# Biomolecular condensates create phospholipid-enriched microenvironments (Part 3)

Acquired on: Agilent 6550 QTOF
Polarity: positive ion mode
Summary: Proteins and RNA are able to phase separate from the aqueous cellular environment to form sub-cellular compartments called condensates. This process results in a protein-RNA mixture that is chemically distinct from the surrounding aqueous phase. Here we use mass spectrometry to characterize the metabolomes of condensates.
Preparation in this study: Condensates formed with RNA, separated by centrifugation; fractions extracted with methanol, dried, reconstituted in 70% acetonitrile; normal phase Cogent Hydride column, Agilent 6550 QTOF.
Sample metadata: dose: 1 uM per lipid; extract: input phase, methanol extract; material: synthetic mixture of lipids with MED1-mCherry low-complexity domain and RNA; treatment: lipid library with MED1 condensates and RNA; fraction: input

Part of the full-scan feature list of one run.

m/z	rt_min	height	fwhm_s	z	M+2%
411.286	9.04	2.1e4	105	-	-
402.234	9.04	1.4e4	10	-	-
413.337	9.04	1.3e4	68	-	-
178.107	9.04	1.0e4	10	-	-
704.022	9.04	9.6e3	11	-	-
188.075	9.04	6.0e3	14	-	-
449.338	9.04	5.4e3	43	-	-
290.284	9.04	5.2e3	8	-	-
497.430	9.04	4.8e3	23	-	-
727.001	9.04	4.8e3	5	-	-
865.644	9.04	4.4e3	31	-	-
235.057	9.06	3.8e4	14	1	-
209.190	9.06	2.1e4	112	-	-
343.258	9.06	2.0e4	57	-	-
357.276	9.06	2.0e4	87	-	-
705.019	9.06	1.5e4	9	1	66
401.301	9.06	9.4e3	63	-	-
285.175	9.06	7.7e3	19	-	-
441.402	9.06	5.5e3	39	-	-
286.233	9.06	5.4e3	7	-	-
276.268	9.06	5.2e3	43	-	-
345.275	9.06	5.2e3	17	-	-
373.306	9.06	5.2e3	44	-	-
288.214	9.06	4.9e3	12	-	-
372.000	9.06	4.1e3	6	-	-
533.884	9.06	4.0e3	5	-	-
224.128	9.07	2.0e4	118	-	-
441.369	9.07	8.7e3	49	-	-
574.911	9.07	6.0e3	24	-	-
235.204	9.07	4.9e3	44	-	-
1053.030	9.07	4.4e3	4	-	-
409.270	9.07	3.7e3	28	-	-
374.284	9.07	3.6e3	9	-	-
197.154	9.09	1.9e4	99	-	-
327.289	9.09	9.6e3	12	-	-
152.107	9.09	5.1e3	23	-	-
179.143	9.09	4.5e3	6	-	-
453.405	9.09	4.4e3	13	-	-
389.265	9.09	4.1e3	19	-	-
641.108	9.11	1.5e4	17	1	-
355.258	9.11	6.3e3	11	-	-
186.096	9.11	6.2e3	15	-	-
799.558	9.11	5.6e3	9	2	-
1051.031	9.11	5.2e3	7	-	-
455.418	9.11	5.0e3	17	-	-
659.196	9.11	4.8e3	12	-	-
201.112	9.11	4.4e3	38	-	-
353.012	9.12	3.4e4	12	-	-
701.022	9.12	1.9e4	11	1	75
346.332	9.12	1.2e4	14	-	-
794.995	9.12	8.1e3	13	-	-
524.022	9.12	7.7e3	8	2	-
347.332	9.12	5.0e3	10	-	-
1050.033	9.12	4.8e3	6	-	-
275.256	9.12	4.8e3	10	-	-
242.218	9.12	4.0e3	11	-	-
111.053	9.14	1.1e4	58	-	-
1047.034	9.14	1.1e4	10	1	66
399.107	9.14	1.1e4	63	-	-
258.243	9.14	1.1e4	13	-	-
249.072	9.14	7.9e3	15	-	-
1045.037	9.14	7.6e3	10	1	-
525.020	9.14	5.8e3	6	-	-
279.198	9.14	5.2e3	8	-	-
471.379	9.14	5.1e3	30	-	-
399.284	9.14	5.0e3	12	-	-
239.160	9.16	1.4e4	27	-	-
350.244	9.16	7.7e3	49	-	-
796.991	9.16	7.0e3	12	-	-
275.123	9.16	4.9e3	31	-	-
139.088	9.17	1.3e4	20	-	-
575.551	9.17	1.3e4	15	1	-
125.071	9.17	1.2e4	35	-	-
395.256	9.17	9.8e3	66	-	-
443.348	9.17	8.1e3	42	-	-
716.493	9.17	6.8e3	28	-	-
523.023	9.17	5.7e3	7	2	-
286.238	9.17	5.6e3	5	-	-
258.203	9.17	4.8e3	7	-	-
353.304	9.17	3.7e3	16	-	-
138.091	9.19	3.8e4	60	-	-
336.236	9.19	2.1e4	69	-	-
301.214	9.19	1.8e4	92	-	-
397.343	9.19	1.1e4	64	-	-
345.237	9.19	1.0e4	60	-	-
296.209	9.19	9.4e3	36	-	-
561.534	9.19	8.2e3	11	-	-
195.129	9.19	6.4e3	8	-	-
643.105	9.19	6.4e3	15	-	-
384.339	9.19	5.1e3	13	-	-
395.312	9.19	4.9e3	23	-	-
411.389	9.19	4.9e3	14	-	-
264.160	9.19	4.8e3	16	-	-
429.367	9.19	4.6e3	10	-	-
298.207	9.19	4.4e3	10	-	-
279.230	9.19	4.4e3	14	-	-
275.236	9.19	4.3e3	11	-	-
415.242	9.19	4.1e3	12	-	-
357.204	9.19	3.8e3	10	-	-
385.306	9.21	1.7e4	78	-	-
367.224	9.21	1.5e4	67	-	-
719.010	9.21	1.4e4	14	1	82
573.535	9.21	1.3e4	13	1	-
387.285	9.21	1.0e4	63	-	-
372.996	9.21	8.6e3	15	-	-
234.186	9.21	8.5e3	48	-	-
439.389	9.21	6.8e3	47	-	-
341.242	9.21	6.0e3	8	-	-
330.252	9.21	5.8e3	12	-	-
372.307	9.21	5.4e3	16	-	-
407.071	9.21	5.4e3	13	-	-
262.105	9.21	5.3e3	6	-	-
723.003	9.21	5.3e3	8	-	-
387.320	9.21	5.2e3	42	-	-
139.110	9.21	4.2e3	28	-	-
371.000	9.22	2.0e4	16	-	-
559.520	9.22	2.0e4	13	1	-
413.283	9.22	1.7e4	55	1	-
271.198	9.22	1.3e4	55	-	-
715.490	9.22	1.3e4	32	-	-
922.010	9.22	1.2e4	91	-	-
462.362	9.22	1.0e4	52	-	-
381.239	9.22	9.3e3	52	-	-
265.184	9.22	6.7e3	17	-	-
835.588	9.22	6.5e3	11	2	-
211.170	9.22	5.7e3	44	-	-
288.210	9.22	5.0e3	36	-	-
214.145	9.22	4.9e3	16	-	-
286.065	9.22	4.7e3	4	-	-
340.227	9.22	4.6e3	8	-	-
377.337	9.22	4.2e3	4	-	-
748.483	9.22	4.2e3	12	-	-
169.123	9.22	3.9e3	12	-	-
318.301	9.24	4.0e4	11	1	-
159.076	9.24	2.7e4	12	-	-
371.254	9.24	2.4e4	74	-	-
355.296	9.24	1.9e4	92	-	-
341.279	9.24	1.7e4	91	-	-
373.268	9.24	1.2e4	64	-	-
357.311	9.24	9.0e3	12	-	-
264.196	9.24	8.7e3	22	-	-
263.125	9.24	8.1e3	45	-	-
413.370	9.24	7.1e3	46	-	-
468.967	9.24	6.3e3	15	-	-
261.167	9.24	6.2e3	28	-	-
317.207	9.24	6.1e3	45	-	-
337.237	9.24	5.7e3	34	-	-
150.076	9.24	5.7e3	22	-	-
348.185	9.24	4.9e3	8	-	-
261.222	9.24	4.7e3	9	-	-
400.334	9.24	4.7e3	9	-	-
332.185	9.24	4.7e3	8	-	-
401.213	9.24	4.6e3	25	-	-
274.199	9.24	4.2e3	8	-	-
244.195	9.24	3.8e3	6	-	-
283.203	9.26	4.2e4	64	1	-
343.225	9.26	2.2e4	58	-	-
399.322	9.26	1.5e4	80	-	-
427.353	9.26	1.1e4	66	-	-
359.253	9.26	1.1e4	63	-	-
363.322	9.26	8.9e3	47	-	-
100.076	9.26	5.4e3	7	-	-
359.289	9.26	4.9e3	40	-	-
194.154	9.26	4.6e3	15	-	-
415.351	9.26	4.3e3	36	-	-
228.202	9.26	3.5e3	4	-	-
545.504	9.27	3.6e4	12	1	-
372.251	9.27	8.0e3	47	-	-
455.384	9.27	7.8e3	47	-	-
332.109	9.27	5.8e3	8	-	-
342.292	9.27	5.1e3	8	-	-
248.236	9.27	5.0e3	22	-	-
833.655	9.27	4.8e3	37	-	-
305.277	9.27	4.3e3	4	-	-
485.431	9.27	3.8e3	8	-	-
485.394	9.27	3.7e3	12	-	-
369.311	9.29	1.9e4	86	-	-
262.180	9.29	1.8e4	16	-	-
315.228	9.29	1.7e4	51	-	-
533.503	9.29	1.7e4	9	-	-
261.144	9.29	1.0e4	8	-	-
411.361	9.29	8.9e3	9	-	-
415.316	9.29	8.7e3	50	-	-
531.489	9.30	3.9e4	11	1	-
379.183	9.30	3.5e4	15	-	-
461.359	9.30	3.4e4	85	-	-
106.049	9.30	2.2e4	7	-	-
721.507	9.30	1.8e4	88	1	-
222.147	9.30	1.5e4	8	-	-
146.081	9.30	1.3e4	6	-	-
446.261	9.30	7.8e3	7	-	-
354.012	9.34	3.0e4	7	-	-
784.491	9.34	1.7e4	7	-	-
660.118	9.39	3.2e4	7	-	-
331.101	9.50	2.6e4	24	-	-
367.172	9.54	2.6e4	30	-	-
130.050	9.57	2.2e4	20	-	-
349.018	9.59	1.9e4	12	-	-
326.378	9.60	2.8e4	10	-	-
323.134	9.60	2.4e4	46	-	-
